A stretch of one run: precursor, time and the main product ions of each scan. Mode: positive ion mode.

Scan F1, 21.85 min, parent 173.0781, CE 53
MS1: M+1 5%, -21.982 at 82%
51.5742  41%
58.6755  43%
62.8646  57%
73.8776  46%
86.0967  100%
173.0789  82%

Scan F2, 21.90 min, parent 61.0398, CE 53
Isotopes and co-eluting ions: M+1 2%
61.0401  100%
61.0845  2%

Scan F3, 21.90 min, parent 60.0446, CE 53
60.0449  23%
60.0561  100%
60.0812  26%

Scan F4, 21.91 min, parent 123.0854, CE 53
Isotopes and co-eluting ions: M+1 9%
52.4073  32%
58.2768  28%
62.4483  29%
77.0916  35%
80.0497  100%
96.0447  80%
97.7835  35%

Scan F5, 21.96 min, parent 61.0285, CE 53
51.0735  100%

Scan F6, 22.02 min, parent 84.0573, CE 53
56.0500  100%
59.0203  18%
68.9707  18%

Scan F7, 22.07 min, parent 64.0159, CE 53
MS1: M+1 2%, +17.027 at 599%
61.1932  100%

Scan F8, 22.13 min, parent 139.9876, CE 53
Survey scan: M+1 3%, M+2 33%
51.9966  61%
56.9638  63%
57.0567  63%
57.9352  100%
79.0440  66%

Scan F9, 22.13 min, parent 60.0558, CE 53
60.0448  22%
60.0561  100%
60.0812  28%

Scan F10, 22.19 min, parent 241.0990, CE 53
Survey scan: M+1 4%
51.9067  10%
57.9352  14%
89.0386  21%
90.0419  16%
116.9718  13%
123.0914  13%
127.0130  66%
128.0163  100%
134.1131  13%
141.0539  12%
168.0000  12%
241.0993  22%

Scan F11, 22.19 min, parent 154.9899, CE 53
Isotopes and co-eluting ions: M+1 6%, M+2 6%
63.0697  82%
72.9376  99%
73.3555  91%
119.4924  100%

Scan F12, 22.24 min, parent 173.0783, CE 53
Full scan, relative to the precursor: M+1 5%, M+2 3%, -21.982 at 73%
57.6688  40%
70.4284  41%
77.3422  41%
86.0969  100%
86.6275  44%
138.0130  46%
147.4465  46%
151.1824  48%
152.7788  45%
167.5856  47%

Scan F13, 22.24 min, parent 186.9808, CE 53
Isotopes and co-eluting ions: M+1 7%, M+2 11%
63.9277  94%
101.8373  83%
102.6499  100%
141.0527  95%

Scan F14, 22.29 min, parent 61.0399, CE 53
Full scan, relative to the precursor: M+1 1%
59.7675  1%
60.2445  1%
61.0401  100%
61.0846  4%

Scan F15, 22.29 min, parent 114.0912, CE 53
108.9114  15%
114.0919  100%

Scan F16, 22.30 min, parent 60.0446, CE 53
60.0449  22%
60.0561  100%
60.0812  27%

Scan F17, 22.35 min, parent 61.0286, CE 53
61.0288  15%
61.0401  100%
61.0846  2%

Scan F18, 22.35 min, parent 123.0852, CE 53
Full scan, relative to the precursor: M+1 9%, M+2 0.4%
80.0497  91%
81.0533  47%
96.0446  100%
96.0715  40%

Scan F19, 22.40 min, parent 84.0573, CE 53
54.5656  20%
55.7300  19%
56.0499  100%
61.2510  20%
66.4234  24%
72.7950  21%

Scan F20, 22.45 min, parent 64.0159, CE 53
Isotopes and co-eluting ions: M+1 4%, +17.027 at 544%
52.8134  93%
55.4066  100%
59.5939  94%

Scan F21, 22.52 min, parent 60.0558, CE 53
60.0449  24%
60.0561  100%
60.0812  26%

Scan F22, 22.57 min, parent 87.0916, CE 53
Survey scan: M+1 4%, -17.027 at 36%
67.8093  4%
68.4085  5%
68.4730  4%
70.0654  11%
71.5533  4%
72.0283  4%
87.0919  100%

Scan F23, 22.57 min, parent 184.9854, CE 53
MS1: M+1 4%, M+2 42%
53.2032  59%
61.9282  100%
70.4491  58%
88.3912  63%
127.7944  71%

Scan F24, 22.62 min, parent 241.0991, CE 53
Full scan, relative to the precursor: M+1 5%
83.1122  17%
127.0127  100%
128.0164  91%
129.0649  30%
156.0643  19%
241.1017  36%

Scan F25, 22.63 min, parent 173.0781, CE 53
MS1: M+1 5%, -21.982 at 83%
75.0951  44%
86.0965  52%
95.9492  45%
102.8480  47%
173.0789  100%

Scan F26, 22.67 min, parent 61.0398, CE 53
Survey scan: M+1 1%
50.0492  1%
57.4270  1%
61.0401  100%

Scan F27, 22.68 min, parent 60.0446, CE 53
60.0449  24%
60.0561  100%
60.0812  26%

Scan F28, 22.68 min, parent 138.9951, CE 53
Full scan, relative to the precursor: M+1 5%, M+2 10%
52.8079  69%
60.2696  85%
60.5008  67%
61.1347  74%
72.9375  95%
82.4067  95%
91.9514  100%

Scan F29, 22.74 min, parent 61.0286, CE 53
61.0401  100%
61.0846  2%

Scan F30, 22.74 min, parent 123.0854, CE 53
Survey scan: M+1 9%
80.0498  100%
89.1250  34%
96.0448  82%
106.0377  30%
106.9731  28%

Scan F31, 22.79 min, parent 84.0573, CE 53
51.0318  21%
56.0499  100%

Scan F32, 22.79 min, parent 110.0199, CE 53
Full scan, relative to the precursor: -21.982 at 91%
50.3893  76%
57.6753  83%
59.4688  72%
67.4358  72%
83.9593  100%

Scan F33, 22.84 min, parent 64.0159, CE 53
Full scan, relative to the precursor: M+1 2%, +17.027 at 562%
50.4889  100%
61.2249  96%

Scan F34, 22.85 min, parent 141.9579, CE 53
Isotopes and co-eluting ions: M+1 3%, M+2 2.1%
51.4682  72%
63.4427  100%
70.0219  80%
71.7673  92%
96.1047  88%

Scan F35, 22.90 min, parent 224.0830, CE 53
55.9349  14%
56.9427  100%
72.9374  100%
74.9528  2%
89.0389  2%
90.9479  25%
108.9586  4%
113.9640  61%
116.0624  2%
118.9432  2%
125.0156  22%
131.9746  41%
141.9589  10%
154.9909  8%
159.9696  23%
182.9857  6%
207.0582  5%

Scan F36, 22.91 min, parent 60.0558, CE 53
60.0448  22%
60.0561  100%
60.0812  27%

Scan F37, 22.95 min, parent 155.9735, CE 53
58.0655  100%
104.9038  88%
131.0555  75%

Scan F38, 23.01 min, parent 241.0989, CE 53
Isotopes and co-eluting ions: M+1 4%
68.0178  16%
71.9296  25%
77.9738  17%
127.0128  72%
128.0161  100%
179.1565  19%
223.0890  24%
241.1010  20%

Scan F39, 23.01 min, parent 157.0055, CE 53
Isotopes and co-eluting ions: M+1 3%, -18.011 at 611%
56.4735  35%
60.6165  36%
65.8409  34%
70.0654  100%
116.0708  54%

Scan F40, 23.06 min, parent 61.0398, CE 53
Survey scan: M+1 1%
58.6184  1%
61.0401  100%

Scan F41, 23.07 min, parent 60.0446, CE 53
60.0448  26%
60.0561  100%
60.0812  28%

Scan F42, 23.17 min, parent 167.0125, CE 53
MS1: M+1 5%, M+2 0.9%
53.6872  51%
56.8422  59%
58.1453  48%
64.8429  50%
84.9600  68%
93.4169  55%
100.1450  58%
118.7266  60%
126.0191  100%
128.9401  58%

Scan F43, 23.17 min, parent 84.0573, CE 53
56.0499  100%
64.9663  33%
67.8918  27%

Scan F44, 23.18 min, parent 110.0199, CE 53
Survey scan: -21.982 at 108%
57.3069  97%
72.9108  100%
82.4030  96%

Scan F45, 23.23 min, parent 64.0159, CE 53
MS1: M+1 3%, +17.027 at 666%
52.3261  64%
56.7433  65%
59.7782  90%
64.0188  100%

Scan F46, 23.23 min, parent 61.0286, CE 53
52.0197  85%
52.3228  87%
59.3085  100%

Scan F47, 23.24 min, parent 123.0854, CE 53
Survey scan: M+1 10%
80.0496  63%
86.8454  31%
88.6184  30%
96.0447  100%
103.3682  31%
110.9131  39%
116.2355  32%

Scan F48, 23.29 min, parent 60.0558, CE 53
60.0449  21%
60.0561  100%
60.0812  25%

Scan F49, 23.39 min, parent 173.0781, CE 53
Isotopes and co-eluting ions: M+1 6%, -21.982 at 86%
86.0967  100%
106.7172  59%
107.0592  49%
173.0787  76%

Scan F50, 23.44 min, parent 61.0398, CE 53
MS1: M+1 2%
59.3176  2%
61.0401  100%

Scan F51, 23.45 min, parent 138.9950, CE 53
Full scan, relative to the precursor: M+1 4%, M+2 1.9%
53.6867  48%
56.4111  48%
56.9427  57%
59.4545  51%
72.9375  100%
80.3559  56%

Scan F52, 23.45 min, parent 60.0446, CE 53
60.0449  23%
60.0561  100%
60.0812  24%

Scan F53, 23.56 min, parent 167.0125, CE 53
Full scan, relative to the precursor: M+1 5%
58.2979  62%
63.6640  64%
79.1600  63%
81.8904  73%
84.9599  100%
126.0192  100%

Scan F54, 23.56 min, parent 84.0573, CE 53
56.0500  100%
80.0575  23%

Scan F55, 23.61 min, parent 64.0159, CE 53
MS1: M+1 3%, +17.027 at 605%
50.4310  58%
52.1987  63%
52.7266  65%
54.7881  58%
55.0946  62%
55.6988  61%
57.2907  59%
59.3942  62%
59.6873  57%
60.0869  52%
61.1578  58%
61.5079  64%
62.1197  65%
62.1897  61%
64.0186  100%

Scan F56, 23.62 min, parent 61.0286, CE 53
61.0401  100%
61.0846  3%
61.3069  1%

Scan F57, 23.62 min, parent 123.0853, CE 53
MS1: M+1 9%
80.0498  74%
81.0532  47%
96.0446  100%
97.0778  33%

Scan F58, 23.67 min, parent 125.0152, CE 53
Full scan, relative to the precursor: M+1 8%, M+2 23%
56.0501  26%
84.0810  26%
89.0390  52%
125.0159  100%

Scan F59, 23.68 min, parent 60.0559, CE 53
60.0449  21%
60.0561  100%
60.0813  25%

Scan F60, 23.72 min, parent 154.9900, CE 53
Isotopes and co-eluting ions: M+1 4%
72.9374  100%
78.2370  40%
85.8620  39%
100.7947  47%
116.2480  49%
132.8312  47%

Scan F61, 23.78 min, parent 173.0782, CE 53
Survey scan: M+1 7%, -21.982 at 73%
86.0966  84%
91.9533  59%
139.9116  53%
163.7929  54%
173.0791  100%

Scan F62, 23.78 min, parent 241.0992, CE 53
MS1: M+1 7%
127.0126  73%
128.0161  100%
182.0626  23%
182.0779  19%
200.8207  18%
241.1012  35%

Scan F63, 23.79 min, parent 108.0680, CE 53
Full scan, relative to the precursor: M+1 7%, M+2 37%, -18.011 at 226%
51.7644  71%
55.0029  88%
55.2857  75%
55.3871  90%
60.5453  87%
62.2107  100%
69.2244  88%
86.7906  86%
100.1973  91%
100.2055  87%

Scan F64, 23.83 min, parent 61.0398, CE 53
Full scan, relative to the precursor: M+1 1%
51.1846  1%
53.1687  1%
53.3084  1%
61.0401  100%

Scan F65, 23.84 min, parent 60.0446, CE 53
60.0449  22%
60.0561  100%
60.0812  25%

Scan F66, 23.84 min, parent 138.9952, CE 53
66.3488  90%
77.5333  95%
81.5351  100%

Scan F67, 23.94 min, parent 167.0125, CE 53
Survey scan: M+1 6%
51.5650  72%
52.5181  76%
56.5988  71%
56.9653  90%
69.4831  94%
79.2668  100%

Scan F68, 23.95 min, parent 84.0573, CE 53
52.4307  22%
56.0500  100%
60.2844  23%
64.1649  25%

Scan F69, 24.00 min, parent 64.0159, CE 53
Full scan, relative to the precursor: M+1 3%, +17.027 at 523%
55.1885  85%
60.2166  100%

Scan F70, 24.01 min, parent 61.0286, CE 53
50.5642  100%
58.8687  87%

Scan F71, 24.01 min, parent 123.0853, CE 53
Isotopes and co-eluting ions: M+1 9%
71.9448  30%
80.0496  91%
96.0446  100%
97.0786  42%

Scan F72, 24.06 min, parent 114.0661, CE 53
95.9868  17%
114.0667  100%

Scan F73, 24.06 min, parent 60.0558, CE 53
60.0449  24%
60.0561  100%
60.0812  27%

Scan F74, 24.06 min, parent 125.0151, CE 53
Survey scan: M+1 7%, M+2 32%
91.9510  47%
125.0156  100%

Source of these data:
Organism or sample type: Rattus norvegicus
Acquired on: Thermo Q Exactive Orbitrap
Time: 3 weeks treatment
Material: serum
Health: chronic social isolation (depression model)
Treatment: vehicle (saline)
Sample: chromatography: HILIC; SeQuant ZIC-HILIC (150 x 2.1mm,5um); group: Chronic social isolation
Title: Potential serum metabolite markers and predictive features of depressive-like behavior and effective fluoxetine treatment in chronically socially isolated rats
